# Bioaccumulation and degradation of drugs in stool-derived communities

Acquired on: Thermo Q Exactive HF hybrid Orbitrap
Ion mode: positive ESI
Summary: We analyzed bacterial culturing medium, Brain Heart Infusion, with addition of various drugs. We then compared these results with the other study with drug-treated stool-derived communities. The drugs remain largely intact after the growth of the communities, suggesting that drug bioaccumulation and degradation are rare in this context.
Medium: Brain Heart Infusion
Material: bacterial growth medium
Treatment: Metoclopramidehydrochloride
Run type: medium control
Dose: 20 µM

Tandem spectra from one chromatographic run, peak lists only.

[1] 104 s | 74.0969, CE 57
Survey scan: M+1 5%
DOMINANT, >60%	74.0970
MINOR, 5-25%	57.0705
TRACE, <5%	66.9577,56.0501

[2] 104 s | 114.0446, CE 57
DOMINANT, >60%	86.0717
MINOR, 5-25%	104.0822,96.0107,72.0448

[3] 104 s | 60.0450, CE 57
DOMINANT, >60%	60.0450
MAJOR, 25-60%	60.0814
MINOR, 5-25%	60.0643

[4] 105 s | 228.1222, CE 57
DOMINANT, >60%	115.0704,114.0665

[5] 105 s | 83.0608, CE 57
DOMINANT, >60%	83.0608
MINOR, 5-25%	56.0501
TRACE, <5%	55.0548

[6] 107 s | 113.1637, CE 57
DOMINANT, >60%	86.0717,69.0452
MAJOR, 25-60%	96.0812,96.0085,70.0291

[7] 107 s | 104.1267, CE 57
DOMINANT, >60%	60.0813
MINOR, 5-25%	58.0657
TRACE, <5%	59.0735

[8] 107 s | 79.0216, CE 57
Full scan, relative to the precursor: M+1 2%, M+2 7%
DOMINANT, >60%	79.0217,63.9983
MINOR, 5-25%	62.0190,61.0112

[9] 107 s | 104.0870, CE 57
DOMINANT, >60%	60.0814
MINOR, 5-25%	58.0657
TRACE, <5%	59.0736

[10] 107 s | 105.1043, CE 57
DOMINANT, >60%	61.0847,60.0813
MINOR, 5-25%	59.0691,58.0657

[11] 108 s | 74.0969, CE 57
DOMINANT, >60%	74.0970
TRACE, <5%	57.0705,57.0340,56.0502

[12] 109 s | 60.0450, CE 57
DOMINANT, >60%	60.0450
MAJOR, 25-60%	60.0814

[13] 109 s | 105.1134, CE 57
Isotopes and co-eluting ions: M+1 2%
DOMINANT, >60%	105.1108
MINOR, 5-25%	61.0847,60.0814
TRACE, <5%	59.0691,58.0658

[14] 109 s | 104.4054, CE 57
DOMINANT, >60%	60.0814
MINOR, 5-25%	58.0657
TRACE, <5%	59.0736

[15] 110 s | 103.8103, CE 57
DOMINANT, >60%	60.0814
MINOR, 5-25%	58.0658
TRACE, <5%	59.0735

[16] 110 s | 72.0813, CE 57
DOMINANT, >60%	72.0813
MINOR, 5-25%	57.0579,55.0549
TRACE, <5%	56.0501,53.0392

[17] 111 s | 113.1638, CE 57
DOMINANT, >60%	96.0315,58.0087

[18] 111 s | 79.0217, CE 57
DOMINANT, >60%	79.0217,63.9983
MINOR, 5-25%	62.0191,61.0112

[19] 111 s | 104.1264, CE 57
DOMINANT, >60%	60.0814
MINOR, 5-25%	58.0657
TRACE, <5%	59.0736

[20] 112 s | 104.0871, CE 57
DOMINANT, >60%	60.0814
MINOR, 5-25%	59.0736,58.0657

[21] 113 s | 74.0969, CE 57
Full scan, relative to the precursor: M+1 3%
DOMINANT, >60%	74.0970
TRACE, <5%	57.0705,57.0341,56.0500

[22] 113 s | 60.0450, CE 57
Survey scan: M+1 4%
DOMINANT, >60%	60.0450
MAJOR, 25-60%	60.0643
MINOR, 5-25%	60.0582

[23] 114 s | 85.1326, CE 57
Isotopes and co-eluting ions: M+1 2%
DOMINANT, >60%	62.0733

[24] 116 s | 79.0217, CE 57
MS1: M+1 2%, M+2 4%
DOMINANT, >60%	79.0217,63.9983
MINOR, 5-25%	62.0191,61.0112

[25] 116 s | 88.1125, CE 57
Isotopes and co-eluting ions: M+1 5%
DOMINANT, >60%	88.1125
MAJOR, 25-60%	70.0657
MINOR, 5-25%	71.0497,60.0814,53.0393

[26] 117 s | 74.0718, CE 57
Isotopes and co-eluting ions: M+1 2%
DOMINANT, >60%	57.0453
MAJOR, 25-60%	74.0718

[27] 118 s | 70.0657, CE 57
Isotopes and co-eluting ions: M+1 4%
DOMINANT, >60%	70.0657
TRACE, <5%	68.0501

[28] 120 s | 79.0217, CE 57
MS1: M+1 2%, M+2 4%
DOMINANT, >60%	79.0217,63.9983
MINOR, 5-25%	62.0191,61.0113

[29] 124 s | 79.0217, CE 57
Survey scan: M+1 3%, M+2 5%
DOMINANT, >60%	79.0217,63.9983
MINOR, 5-25%	62.0191,61.0112
TRACE, <5%	62.9905

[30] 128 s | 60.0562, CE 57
DOMINANT, >60%	60.0562

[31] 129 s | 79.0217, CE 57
DOMINANT, >60%	79.0217,63.9983
MINOR, 5-25%	62.0191,61.0112

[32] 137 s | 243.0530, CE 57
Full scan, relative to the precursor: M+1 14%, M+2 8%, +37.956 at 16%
DOMINANT, >60%	243.0521
MAJOR, 25-60%	99.0558
MINOR, 5-25%	101.9821

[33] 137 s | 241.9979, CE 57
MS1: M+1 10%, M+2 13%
DOMINANT, >60%	241.9980
TRACE, <5%	228.2040,211.1167,183.1129,167.0907,155.0817,99.0555,98.0604,84.0812

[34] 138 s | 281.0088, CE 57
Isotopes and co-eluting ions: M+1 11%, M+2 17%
DOMINANT, >60%	281.0089
TRACE, <5%	112.8957,89.9021,70.2540

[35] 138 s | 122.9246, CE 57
DOMINANT, >60%	80.0500
MAJOR, 25-60%	96.0445

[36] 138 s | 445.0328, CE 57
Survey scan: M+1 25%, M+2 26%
DOMINANT, >60%	241.9980

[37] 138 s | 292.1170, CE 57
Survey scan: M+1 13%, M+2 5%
DOMINANT, >60%	292.1170,208.0138

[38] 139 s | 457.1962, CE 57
DOMINANT, >60%	292.1173,70.0657
MINOR, 5-25%	385.1871,253.9972

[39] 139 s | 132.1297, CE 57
DOMINANT, >60%	86.0968

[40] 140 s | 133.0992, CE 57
DOMINANT, >60%	87.1001
MINOR, 5-25%	86.0969

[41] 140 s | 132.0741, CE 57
DOMINANT, >60%	86.0969

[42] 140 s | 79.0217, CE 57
DOMINANT, >60%	79.0217,63.9983
MINOR, 5-25%	62.0191,61.0112

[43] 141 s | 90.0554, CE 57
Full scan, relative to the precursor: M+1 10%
DOMINANT, >60%	90.0554,72.0814
MAJOR, 25-60%	66.2219,59.4699,54.4464

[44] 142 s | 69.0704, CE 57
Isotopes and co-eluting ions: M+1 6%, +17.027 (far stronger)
DOMINANT, >60%	69.0704
MAJOR, 25-60%	67.0549,53.0393,53.0027
MINOR, 5-25%	61.8449,61.7983

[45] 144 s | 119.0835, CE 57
DOMINANT, >60%	59.0691,58.0657
MAJOR, 25-60%	60.0769,59.0735

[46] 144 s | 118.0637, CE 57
DOMINANT, >60%	58.0657
MAJOR, 25-60%	59.0735

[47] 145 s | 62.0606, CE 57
DOMINANT, >60%	62.0606
TRACE, <5%	59.8574,52.5390

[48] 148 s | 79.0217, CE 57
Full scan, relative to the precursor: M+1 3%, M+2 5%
DOMINANT, >60%	79.0217,63.9983
MINOR, 5-25%	62.0190,61.0112

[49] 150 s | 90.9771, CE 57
DOMINANT, >60%	65.0391,62.9823
MAJOR, 25-60%	57.5184

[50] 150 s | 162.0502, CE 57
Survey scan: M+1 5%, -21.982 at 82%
DOMINANT, >60%	162.0502
TRACE, <5%	162.0095

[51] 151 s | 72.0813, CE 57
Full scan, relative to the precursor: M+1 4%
DOMINANT, >60%	72.0813,55.0548
MAJOR, 25-60%	57.0579
MINOR, 5-25%	56.0501,53.0392
